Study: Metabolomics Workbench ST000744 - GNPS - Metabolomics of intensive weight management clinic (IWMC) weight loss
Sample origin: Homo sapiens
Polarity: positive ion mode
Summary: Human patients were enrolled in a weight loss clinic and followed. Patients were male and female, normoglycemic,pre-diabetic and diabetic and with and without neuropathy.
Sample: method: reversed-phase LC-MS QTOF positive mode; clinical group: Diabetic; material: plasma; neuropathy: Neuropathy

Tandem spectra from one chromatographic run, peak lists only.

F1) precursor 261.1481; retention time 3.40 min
{98.976, 999} {99.977, 251} {138.972, 70} {140.004, 279} {141.006, 263}
{158.997, 223} {159.034, 409} {159.999, 186} {160.033, 485} {226.180, 177}
{244.148, 184}

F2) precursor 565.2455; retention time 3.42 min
{202.963, 19} {215.151, 13} {223.052, 123} {279.115, 88} {397.062, 26}
{453.118, 37} {509.182, 353} {547.505, 20} {548.420, 41} {565.251, 999}

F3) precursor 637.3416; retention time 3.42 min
{89.058, 132} {133.088, 131} {177.112, 163} {282.210, 142} {297.123, 189}
{311.299, 142} {337.014, 248} {353.187, 656} {385.360, 123} {393.093, 129}
{525.180, 310} {581.249, 472} {581.284, 575} {628.953, 999}

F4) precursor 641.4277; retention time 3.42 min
{59.062, 35} {111.091, 19} {219.173, 847} {301.143, 135} {361.240, 80}
{363.251, 11} {559.253, 42} {581.252, 43} {581.315, 29} {582.391, 87}
{582.416, 14} {583.411, 14} {597.288, 59} {641.423, 999}

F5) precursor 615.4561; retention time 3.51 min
{89.060, 21} {133.085, 33} {177.112, 26} {221.138, 12} {281.249, 16}
{282.251, 13} {317.269, 12} {480.804, 16} {562.486, 11} {580.507, 13}
{598.505, 17} {606.942, 147} {607.438, 32} {615.454, 999}

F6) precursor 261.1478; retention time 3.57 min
{54.986, 137} {98.974, 999} {99.978, 185} {99.985, 259} {140.001, 466}
{144.926, 89} {158.999, 140} {159.030, 233} {159.080, 93} {159.996, 327}
{160.038, 297} {183.176, 150} {201.037, 210} {244.187, 173}

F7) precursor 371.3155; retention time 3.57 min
{55.058, 65} {59.062, 333} {71.086, 73} {101.059, 229} {111.045, 213}
{129.054, 707} {147.063, 225} {241.165, 54} {241.179, 108} {259.190, 415}
{268.974, 114} {326.329, 79} {354.348, 213} {371.319, 999}

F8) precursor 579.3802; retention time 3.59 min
{59.063, 16} {301.140, 999} {561.484, 47} {579.381, 314}

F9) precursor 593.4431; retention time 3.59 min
{89.061, 28} {133.085, 60} {177.113, 28} {279.231, 21} {341.341, 17}
{397.246, 13} {458.781, 38} {576.363, 13} {576.402, 18} {584.928, 198}
{585.426, 35} {585.447, 17} {591.552, 15} {593.441, 999}

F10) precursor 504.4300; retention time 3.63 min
{59.062, 27} {149.021, 25} {164.082, 26} {165.088, 48} {327.296, 19}
{391.287, 46} {428.364, 999} {444.288, 12} {446.377, 530} {469.346, 15}
{469.362, 30} {487.286, 18} {487.378, 14} {504.426, 527}

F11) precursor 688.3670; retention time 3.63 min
{105.071, 44} {149.023, 101} {279.152, 44} {280.162, 56} {285.172, 78}
{391.281, 196} {392.288, 131} {393.288, 82} {431.230, 242} {511.244, 56}
{549.264, 119} {551.285, 415} {671.345, 591} {688.370, 999}

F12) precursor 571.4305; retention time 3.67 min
{89.060, 29} {133.085, 47} {177.112, 25} {221.141, 26} {413.263, 196}
{451.335, 36} {451.351, 53} {490.475, 64} {508.479, 26} {511.358, 45}
{518.448, 27} {562.916, 185} {563.402, 37} {571.428, 999}

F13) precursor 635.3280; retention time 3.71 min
{163.109, 23} {219.173, 47} {223.050, 9} {241.191, 10} {271.205, 35}
{279.117, 17} {335.168, 9} {335.191, 12} {361.101, 29} {417.169, 11}
{467.132, 64} {523.201, 155} {579.257, 214} {635.326, 999}

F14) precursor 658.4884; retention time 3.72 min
{133.063, 32} {177.090, 239} {318.187, 6} {459.270, 42} {598.427, 17}
{617.188, 53} {641.446, 14} {641.487, 23} {658.490, 999}

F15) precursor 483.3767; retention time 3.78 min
{89.058, 61} {133.085, 96} {177.110, 62} {221.138, 41} {243.145, 21}
{265.161, 26} {340.208, 96} {348.729, 21} {353.208, 28} {459.271, 37}
{466.346, 54} {474.860, 476} {475.367, 91} {483.376, 999}

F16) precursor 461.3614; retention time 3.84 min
{71.062, 109} {89.061, 50} {133.086, 76} {177.112, 39} {221.134, 33}
{318.196, 78} {326.709, 20} {415.257, 30} {419.351, 42} {444.337, 82}
{452.848, 423} {453.353, 45} {459.280, 36} {461.362, 999}

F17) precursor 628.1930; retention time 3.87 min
{207.033, 61} {223.064, 223} {241.075, 34} {266.998, 174} {281.051, 171}
{297.084, 68} {341.018, 145} {355.071, 862} {371.102, 999} {429.087, 139}
{445.123, 257} {593.158, 81} {611.173, 71} {628.194, 893}

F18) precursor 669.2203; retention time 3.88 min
{59.062, 124} {219.172, 17} {279.097, 65} {413.263, 50} {414.272, 9}
{476.366, 10} {609.321, 16} {609.364, 33} {609.413, 14} {651.411, 11}
{652.310, 9} {652.362, 20} {660.917, 9} {669.224, 999}

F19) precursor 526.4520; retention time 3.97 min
{88.113, 432} {102.128, 16} {133.094, 17} {327.200, 26} {413.251, 18}
{413.269, 58} {473.439, 42} {490.475, 32} {491.392, 26} {491.444, 60}
{508.448, 26} {509.447, 28} {509.462, 19} {526.448, 999}

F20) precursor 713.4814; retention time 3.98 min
{163.111, 81} {219.174, 220} {416.138, 20} {435.348, 29} {472.187, 14}
{472.216, 71} {519.465, 12} {528.274, 398} {584.330, 17} {653.387, 14}
{654.434, 19} {655.448, 14} {711.245, 33} {713.485, 999}

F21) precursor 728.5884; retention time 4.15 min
{89.058, 17} {133.083, 17} {177.111, 21} {184.075, 10} {219.176, 102}
{338.345, 18} {341.346, 12} {391.280, 13} {391.291, 35} {666.796, 20}
{668.269, 22} {711.339, 10} {711.575, 127} {728.587, 999}

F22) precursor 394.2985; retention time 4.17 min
{116.142, 34} {149.021, 116} {150.027, 158} {151.029, 196} {152.030, 67}
{167.030, 17} {168.036, 34} {169.039, 50} {170.045, 19} {281.164, 34}
{282.169, 37} {359.290, 15} {377.326, 24} {394.301, 999}

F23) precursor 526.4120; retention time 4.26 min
{88.114, 33} {133.065, 50} {177.089, 337} {327.185, 117} {327.210, 34}
{413.271, 82} {459.388, 38} {466.256, 24} {473.438, 93} {477.405, 47}
{491.448, 92} {509.397, 46} {509.452, 138} {526.414, 999}

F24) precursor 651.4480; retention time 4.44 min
{125.004, 58} {130.022, 87} {184.073, 999} {185.076, 165} {198.087, 764}
{203.150, 62} {219.174, 528} {220.081, 108} {261.110, 90} {261.128, 77}
{301.139, 85} {416.258, 890} {634.372, 65} {634.424, 346}

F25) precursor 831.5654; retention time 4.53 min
{219.175, 97} {231.172, 106} {413.272, 309} {441.297, 235} {460.158, 56}
{484.221, 36} {540.294, 44} {695.521, 41} {702.357, 56} {702.388, 29}
{758.462, 55} {796.548, 37} {814.545, 31} {831.563, 999}

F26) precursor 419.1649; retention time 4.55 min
{57.073, 28} {71.087, 53} {85.102, 31} {127.146, 44} {147.118, 20}
{149.024, 246} {167.033, 23} {230.010, 20} {275.165, 57} {281.118, 25}
{293.174, 56} {337.182, 32} {363.105, 56} {419.167, 999}

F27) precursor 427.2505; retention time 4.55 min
{59.063, 14} {88.113, 20} {129.068, 19} {151.151, 17} {164.985, 107}
{178.999, 198} {180.975, 15} {180.988, 14} {195.000, 14} {217.018, 11}
{247.064, 94} {329.139, 31} {410.403, 64} {427.252, 999}

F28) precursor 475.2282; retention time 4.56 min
{147.020, 64} {147.116, 23} {148.022, 27} {149.025, 22} {165.030, 26}
{307.038, 27} {335.176, 36} {361.096, 25} {362.099, 39} {363.100, 65}
{417.158, 98} {418.161, 298} {419.164, 999} {475.226, 677}

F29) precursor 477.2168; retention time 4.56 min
{159.079, 30} {193.041, 28} {205.040, 21} {213.163, 43} {215.142, 119}
{223.051, 172} {243.174, 43} {271.205, 209} {279.114, 319} {305.034, 173}
{335.177, 610} {361.096, 452} {417.158, 999} {477.213, 100}

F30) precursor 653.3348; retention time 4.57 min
{383.204, 136} {413.262, 211} {447.169, 256} {495.301, 116} {509.192, 156}
{526.471, 159} {612.445, 86} {621.306, 583} {622.310, 173} {653.333, 999}

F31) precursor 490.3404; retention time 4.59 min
{100.114, 12} {249.069, 48} {305.132, 117} {361.191, 473} {417.257, 294}
{473.320, 999} {490.340, 70}

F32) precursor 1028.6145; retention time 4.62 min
{335.178, 12} {391.282, 22} {509.188, 40} {565.245, 76} {621.310, 999}
{638.338, 455} {1028.611, 244}

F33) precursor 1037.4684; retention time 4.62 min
{335.175, 35} {417.159, 219} {453.126, 13} {509.182, 83} {565.244, 133}
{621.309, 999} {643.290, 12} {645.295, 12} {646.312, 15} {1037.459, 847}

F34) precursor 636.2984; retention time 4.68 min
{109.104, 14} {565.229, 390} {619.285, 180} {621.306, 999} {636.307, 116}

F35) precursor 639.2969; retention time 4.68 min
{223.051, 56} {272.209, 66} {279.115, 70} {280.118, 61} {335.178, 93}
{336.181, 107} {453.123, 82} {454.127, 105} {509.185, 180} {510.189, 252}
{565.249, 122} {566.251, 355} {621.312, 98} {622.313, 999}

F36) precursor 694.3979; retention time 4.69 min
{74.098, 107} {184.072, 11} {407.252, 6} {509.192, 7} {565.244, 6}
{579.536, 180} {621.310, 43} {622.303, 7} {677.505, 6} {694.401, 999}

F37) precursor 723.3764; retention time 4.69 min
{101.108, 11} {102.091, 11} {102.128, 255} {103.087, 23} {103.132, 56}
{335.182, 10} {336.179, 10} {433.153, 11} {509.187, 23} {510.191, 44}
{565.247, 19} {566.253, 49} {621.308, 218} {622.315, 999}

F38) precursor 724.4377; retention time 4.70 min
{102.128, 94} {103.087, 14} {103.131, 32} {104.073, 10} {184.073, 24}
{510.188, 10} {511.203, 14} {567.268, 10} {621.310, 46} {622.318, 119}
{622.355, 8} {623.313, 399} {683.236, 115} {724.430, 999}

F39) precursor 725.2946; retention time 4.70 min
{102.129, 28} {103.132, 18} {104.070, 12} {184.073, 19} {622.315, 22}
{623.305, 50} {624.318, 131} {643.292, 999} {684.232, 108} {684.273, 16}
{725.291, 558}

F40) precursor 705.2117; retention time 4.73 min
{356.069, 122} {357.068, 114} {358.068, 100} {372.102, 125} {373.099, 132}
{374.098, 114} {431.088, 108} {432.083, 121} {446.119, 84} {448.121, 115}
{644.298, 89} {645.298, 550} {670.175, 122} {705.212, 999}

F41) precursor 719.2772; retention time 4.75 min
{99.092, 18} {184.073, 690} {301.140, 16} {441.297, 57} {463.330, 18}
{465.343, 12} {659.250, 20} {701.559, 87} {719.275, 999}

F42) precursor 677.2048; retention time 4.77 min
{184.072, 363} {185.073, 104} {185.081, 39} {579.532, 156} {579.551, 107}
{616.164, 63} {617.179, 999} {617.423, 36} {621.319, 60} {642.341, 49}
{643.308, 73} {647.266, 49} {660.328, 49} {660.355, 154}

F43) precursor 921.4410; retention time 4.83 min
{301.141, 278} {643.293, 999} {921.444, 928}

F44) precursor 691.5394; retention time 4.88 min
{184.073, 72} {301.141, 297} {413.266, 999} {691.538, 288}

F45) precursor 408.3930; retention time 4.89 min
{57.072, 17} {71.086, 36} {113.132, 30} {149.023, 999} {167.033, 142}
{261.149, 37} {279.160, 110} {391.283, 703} {408.389, 62}

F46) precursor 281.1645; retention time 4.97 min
{93.033, 13} {121.027, 32} {122.032, 36} {123.033, 31} {149.022, 545}
{150.026, 822} {151.028, 999} {205.086, 40} {206.090, 75} {207.092, 163}
{281.167, 233}

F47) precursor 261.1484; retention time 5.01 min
{59.061, 353} {98.974, 999} {98.993, 144} {99.976, 193} {139.996, 343}
{158.996, 474} {159.030, 122} {160.002, 275} {201.068, 205} {220.087, 143}

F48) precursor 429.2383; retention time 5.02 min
{59.061, 35} {71.085, 10} {137.098, 34} {165.090, 739} {179.111, 32}
{205.121, 66} {343.009, 9} {388.361, 24} {412.385, 10} {429.242, 999}

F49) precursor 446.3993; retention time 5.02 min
{139.076, 44} {164.104, 35} {164.115, 30} {165.091, 487} {166.088, 32}
{193.083, 32} {205.122, 39} {290.296, 38} {307.294, 23} {308.302, 25}
{413.363, 29} {428.391, 999} {428.432, 26} {429.372, 426}

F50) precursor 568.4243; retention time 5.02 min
{59.065, 13} {133.069, 20} {134.070, 30} {145.099, 31} {157.107, 75}
{173.133, 85} {183.116, 23} {399.291, 86} {400.299, 206} {401.277, 17}
{401.300, 77} {476.370, 250} {551.333, 101} {568.422, 999}

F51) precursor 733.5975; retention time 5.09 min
{184.073, 243} {675.545, 999} {733.599, 192}

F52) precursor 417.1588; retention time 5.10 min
{147.115, 59} {162.947, 45} {229.006, 47} {271.201, 52} {279.119, 44}
{305.025, 50} {335.169, 44} {348.245, 128} {348.738, 45} {357.248, 349}
{357.749, 84} {361.087, 39} {361.101, 67} {417.159, 999}

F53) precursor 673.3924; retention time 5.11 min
{59.064, 324} {184.074, 661} {608.457, 320} {656.487, 999}

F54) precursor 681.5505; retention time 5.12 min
{59.062, 8} {213.163, 7} {453.123, 13} {468.462, 15} {474.478, 12}
{498.488, 115} {509.192, 52} {565.242, 28} {565.261, 12} {621.313, 149}
{622.478, 235} {639.316, 13} {664.458, 13} {681.550, 999}

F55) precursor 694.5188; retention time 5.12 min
{86.095, 8} {184.078, 17} {346.008, 11} {448.786, 11} {474.466, 64}
{492.480, 48} {493.476, 10} {579.530, 536} {654.415, 18} {664.962, 16}
{664.989, 24} {665.464, 19} {677.488, 11} {694.518, 999}

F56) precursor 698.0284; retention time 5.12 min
{86.096, 16} {146.979, 25} {474.483, 11} {493.501, 12} {514.459, 527}
{515.461, 550} {638.453, 789} {639.455, 999} {696.276, 12} {698.032, 117}

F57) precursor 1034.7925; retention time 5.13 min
{413.268, 77} {413.303, 21} {414.272, 45} {514.452, 47} {638.439, 160}
{638.459, 104} {643.288, 137} {644.290, 65} {644.338, 43} {695.516, 36}
{697.524, 999} {698.534, 252} {825.490, 39} {1034.782, 811}

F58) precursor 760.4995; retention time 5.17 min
{184.073, 999} {185.078, 75} {308.294, 74} {309.296, 61} {675.546, 97}
{700.482, 163} {700.527, 79} {701.564, 107} {702.563, 963} {725.557, 58}
{743.538, 243}

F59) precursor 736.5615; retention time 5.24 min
{184.073, 148} {676.349, 12} {678.505, 999} {736.553, 347}

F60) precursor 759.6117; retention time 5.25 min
{184.073, 220} {683.548, 10} {701.558, 999} {759.609, 222}

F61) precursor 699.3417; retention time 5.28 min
{184.074, 510} {301.141, 153} {514.456, 200} {516.464, 501} {516.487, 420}
{579.549, 212} {601.510, 325} {601.525, 938} {639.141, 297} {640.425, 595}
{640.458, 685} {640.480, 872} {640.517, 223} {682.413, 999}

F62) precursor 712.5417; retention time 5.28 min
{59.062, 54} {146.981, 22} {184.073, 296} {500.484, 42} {540.478, 261}
{541.480, 45} {641.459, 19} {653.433, 27} {664.469, 323} {665.465, 24}
{683.015, 45} {701.561, 999} {702.561, 84} {710.232, 20}

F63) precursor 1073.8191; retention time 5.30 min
{540.474, 81} {541.484, 12} {664.469, 182} {665.489, 30} {723.542, 999}
{724.544, 170} {1070.884, 13} {1073.822, 498}

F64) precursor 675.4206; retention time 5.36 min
{184.073, 102} {657.535, 7} {673.255, 7} {675.423, 999}

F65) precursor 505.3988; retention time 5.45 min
{59.063, 338} {149.026, 47} {447.395, 14} {470.375, 140} {470.402, 14}
{505.402, 999}

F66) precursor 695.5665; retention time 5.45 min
{408.265, 7} {482.513, 9} {488.470, 8} {488.492, 8} {506.483, 6}
{512.497, 84} {512.534, 5} {580.538, 142} {636.493, 168} {693.352, 9}
{695.562, 999}

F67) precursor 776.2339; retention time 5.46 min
{184.072, 139} {281.050, 105} {297.080, 45} {341.016, 102} {355.068, 253}
{371.101, 340} {429.088, 137} {445.120, 161} {503.108, 105} {519.143, 43}
{593.453, 125} {717.448, 138} {741.186, 116} {776.231, 999}

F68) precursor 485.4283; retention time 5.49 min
{59.063, 192} {59.072, 28} {271.289, 65} {425.106, 20} {467.350, 32}
{485.434, 999}

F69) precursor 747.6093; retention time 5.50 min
{184.073, 359} {301.151, 13} {469.320, 12} {469.337, 13} {469.355, 11}
{671.555, 26} {689.563, 908} {729.605, 32} {741.563, 10} {747.603, 999}

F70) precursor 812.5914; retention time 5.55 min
{184.073, 115} {627.528, 13} {752.521, 22} {754.540, 999} {812.591, 335}

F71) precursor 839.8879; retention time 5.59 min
{184.073, 110} {185.078, 31} {413.260, 23} {449.361, 89} {754.500, 16}
{780.545, 47} {780.582, 12} {781.561, 999} {782.537, 16} {806.528, 16}
{807.530, 16}

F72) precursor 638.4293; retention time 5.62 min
{88.113, 68} {215.138, 11} {223.053, 31} {271.203, 21} {279.114, 30}
{335.174, 30} {453.125, 48} {509.185, 237} {565.252, 139} {621.307, 999}
{621.506, 10} {638.431, 406}

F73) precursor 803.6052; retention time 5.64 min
{184.073, 14} {203.143, 28} {204.146, 18} {219.174, 999} {220.178, 833}
{221.180, 236} {413.264, 13} {620.474, 61} {674.405, 12} {729.464, 12}
{730.466, 53} {744.463, 66} {786.533, 370} {800.997, 17}

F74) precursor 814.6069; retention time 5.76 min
{184.072, 116} {755.464, 10} {756.554, 999} {814.605, 281}

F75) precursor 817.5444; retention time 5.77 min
{179.107, 37} {184.072, 58} {219.175, 194} {519.261, 14} {632.339, 26}
{688.382, 30} {688.412, 22} {698.425, 21} {744.450, 15} {744.478, 32}
{758.563, 69} {759.565, 483} {800.532, 40} {817.543, 999}

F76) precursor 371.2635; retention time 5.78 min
{101.061, 22} {118.921, 38} {129.054, 33} {162.945, 246} {184.079, 34}
{222.008, 14} {222.021, 52} {259.188, 25} {264.266, 130} {353.324, 12}
{354.371, 20} {362.264, 296} {362.773, 48} {371.262, 999}

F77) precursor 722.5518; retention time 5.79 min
{184.073, 27} {264.267, 5} {280.264, 10} {462.794, 13} {502.497, 48}
{520.506, 62} {682.458, 12} {693.010, 54} {693.506, 13} {720.258, 8}
{722.550, 999}

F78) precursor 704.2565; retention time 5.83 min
{86.097, 30} {125.000, 74} {166.062, 14} {184.072, 999} {185.075, 411}
{503.503, 11} {627.493, 11} {686.567, 142} {702.333, 59}

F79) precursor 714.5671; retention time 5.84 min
{184.073, 275} {185.076, 12} {520.507, 32} {542.487, 179} {573.487, 616}
{666.481, 330} {667.490, 29} {667.519, 16} {685.545, 13} {703.575, 999}
{704.454, 15} {704.548, 15} {704.579, 48} {704.608, 17}

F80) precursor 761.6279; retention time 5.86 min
{184.073, 198} {703.576, 999} {761.623, 270}

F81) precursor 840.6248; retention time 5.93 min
{184.073, 106} {782.571, 999} {840.622, 269}

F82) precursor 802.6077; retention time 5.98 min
{184.072, 187} {219.174, 142} {220.177, 71} {597.491, 35} {603.544, 25}
{619.470, 524} {743.462, 553} {744.552, 999} {785.534, 39}

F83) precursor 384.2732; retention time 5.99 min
{118.918, 39} {162.945, 244} {184.070, 46} {222.018, 92} {253.152, 33}
{262.254, 161} {264.273, 28} {302.147, 116} {342.308, 25} {366.260, 26}
{366.318, 39} {375.267, 235} {375.767, 103} {384.273, 999}

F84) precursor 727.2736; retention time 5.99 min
{146.982, 20} {184.072, 19} {522.518, 27} {543.497, 26} {544.502, 462}
{586.488, 79} {667.478, 33} {668.495, 999}

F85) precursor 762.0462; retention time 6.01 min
{184.073, 562} {577.529, 205} {579.479, 176} {599.520, 90} {621.488, 999}
{621.514, 213} {703.454, 65} {703.571, 513} {703.604, 146} {719.450, 131}
{733.536, 99} {754.533, 636} {756.525, 134} {756.573, 201}

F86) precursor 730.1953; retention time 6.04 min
{124.999, 22} {184.073, 999} {185.076, 138} {712.585, 31} {728.277, 20}

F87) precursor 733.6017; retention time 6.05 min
{86.097, 22} {124.999, 55} {184.072, 999} {185.075, 371} {497.342, 16}
{731.216, 84}

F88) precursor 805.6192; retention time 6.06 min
{124.999, 10} {184.072, 358} {621.494, 6} {622.490, 33} {732.567, 7}
{745.472, 6} {746.482, 51} {782.565, 29} {787.616, 10} {804.006, 16}
{805.618, 999}

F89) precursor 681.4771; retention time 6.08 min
{119.085, 224} {133.062, 6} {199.109, 8} {509.173, 8} {509.199, 7}
{543.359, 6} {561.364, 9} {561.401, 14} {621.321, 44} {664.459, 21}
{681.470, 999}

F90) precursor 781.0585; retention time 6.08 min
{184.073, 999} {185.078, 99} {550.336, 61} {571.456, 116} {645.471, 55}
{646.483, 114} {695.453, 103} {732.555, 533} {733.561, 599} {754.523, 209}
{754.549, 378} {755.534, 373} {769.482, 58} {781.053, 701}

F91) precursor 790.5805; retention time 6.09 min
{184.072, 200} {605.541, 17} {649.519, 31} {732.552, 999} {790.579, 762}
